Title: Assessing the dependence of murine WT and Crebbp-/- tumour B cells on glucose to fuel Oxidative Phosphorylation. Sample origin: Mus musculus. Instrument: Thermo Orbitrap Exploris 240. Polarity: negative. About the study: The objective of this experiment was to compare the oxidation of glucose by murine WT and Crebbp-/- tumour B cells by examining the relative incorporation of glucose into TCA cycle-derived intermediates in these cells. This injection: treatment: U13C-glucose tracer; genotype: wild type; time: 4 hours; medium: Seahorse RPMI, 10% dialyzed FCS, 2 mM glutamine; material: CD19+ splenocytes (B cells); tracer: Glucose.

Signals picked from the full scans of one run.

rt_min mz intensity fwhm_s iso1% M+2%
8.65 96.977 1.6e5 94 - -
8.65 181.014 4.4e4 66 - -
8.67 194.940 8.3e4 29 - -
8.67 171.006 5.3e4 9 - -
8.67 312.972 5.1e4 29 - -
8.67 244.119 3.1e4 18 - -
8.67 410.042 3.1e4 25 - -
8.69 262.907 5.5e4 27 - -
8.69 80.012 4.5e4 40 - -
8.69 377.983 4.2e4 22 - -
8.69 288.058 4.0e4 26 - -
8.69 487.100 3.6e4 8 - -
8.69 320.895 3.4e4 25 - -
8.70 313.931 1.0e5 28 - -
8.70 355.098 9.6e4 28 - -
8.70 558.064 7.4e4 8 - -
8.70 563.081 6.3e4 8 - -
8.70 166.957 4.3e4 28 - -
8.70 421.168 3.7e4 29 - -
8.70 189.077 3.2e4 37 - -
8.72 276.932 1.2e5 30 - -
8.72 290.029 9.4e4 27 - -
8.72 580.258 8.5e4 45 - -
8.72 155.947 8.1e4 26 - -
8.72 240.023 6.4e4 30 - -
8.72 470.009 4.7e4 25 - -
8.72 204.913 3.3e4 25 - -
8.73 206.047 3.6e5 30 - -
8.73 292.891 1.2e5 25 - -
8.73 250.037 1.1e5 30 - -
8.73 122.025 1.0e5 10 - -
8.73 234.921 7.6e4 25 - -
8.73 328.925 5.8e4 28 - -
8.73 358.880 4.9e4 26 - -
8.75 336.898 1.0e5 28 - -
8.75 233.924 1.0e5 26 - -
8.75 165.058 8.8e4 6 - -
8.75 258.921 8.7e4 29 - -
8.75 229.083 4.9e4 9 - -
8.75 311.902 3.9e4 22 - -
8.77 73.030 4.5e5 11 5 -
8.77 174.955 2.6e5 26 - -
8.77 174.962 6.1e4 24 - -
8.77 366.035 4.5e4 27 - -
8.77 235.121 3.2e4 32 - -
8.77 140.966 3.1e4 26 - -
8.78 310.902 1.5e5 24 - -
8.78 323.029 1.2e5 12 - -
8.78 122.968 1.0e5 30 - -
8.78 118.051 5.4e4 32 - -
8.78 328.045 5.0e4 13 - -
8.78 94.979 3.3e4 17 - -
8.78 166.050 3.1e4 45 - -
8.80 74.994 6.3e4 41 - -
8.80 234.932 4.0e4 17 - -
8.80 253.050 3.6e4 5 - -
8.81 147.030 5.3e5 81 7 -
8.81 377.142 1.5e5 30 - -
8.81 222.915 9.4e4 27 - -
8.81 268.071 6.0e4 30 - -
8.81 180.958 5.0e4 25 - -
8.81 250.948 4.0e4 28 - -
8.83 162.960 1.0e5 27 - -
8.83 228.932 7.3e4 25 - -
8.83 260.999 5.8e4 11 - -
8.83 134.047 5.4e4 42 - -
8.83 220.936 4.4e4 29 - -
8.83 94.983 3.2e4 26 - -
8.85 612.095 3.2e5 9 17 17
8.85 343.063 1.7e5 32 - -
8.85 100.986 1.3e5 41 - -
8.85 272.019 1.2e5 27 - -
8.85 617.111 1.2e5 9 - -
8.85 156.943 9.9e4 28 - -
8.85 628.057 6.6e4 9 - -
8.85 609.084 5.8e4 10 55 -
8.85 634.077 5.5e4 10 - -
8.85 371.966 3.7e4 25 - -
8.85 168.082 3.2e4 43 - -
8.86 606.074 3.2e5 9 22 13
8.86 239.017 2.6e5 11 - -
8.86 611.091 1.5e5 9 - -
8.86 235.954 1.3e5 34 - -
8.86 305.544 3.5e4 7 - -
8.88 272.883 6.0e5 6 - -
8.88 195.906 5.4e5 6 - -
8.88 114.934 5.2e4 9 - -
8.88 286.014 4.2e4 26 - -
8.91 90.971 2.5e5 42 - -
8.91 239.034 2.1e5 8 - -
8.91 406.902 7.5e4 27 - -
8.91 261.016 5.7e4 7 - -
8.91 167.054 3.3e4 15 - -
8.93 312.011 1.1e5 26 - -
8.93 266.038 5.7e4 30 - -
8.94 188.939 6.1e4 27 - -
8.94 140.978 4.0e4 25 - -
8.94 199.056 3.1e4 14 - -
8.96 448.004 1.3e5 9 - -
8.96 469.986 4.6e4 7 - -
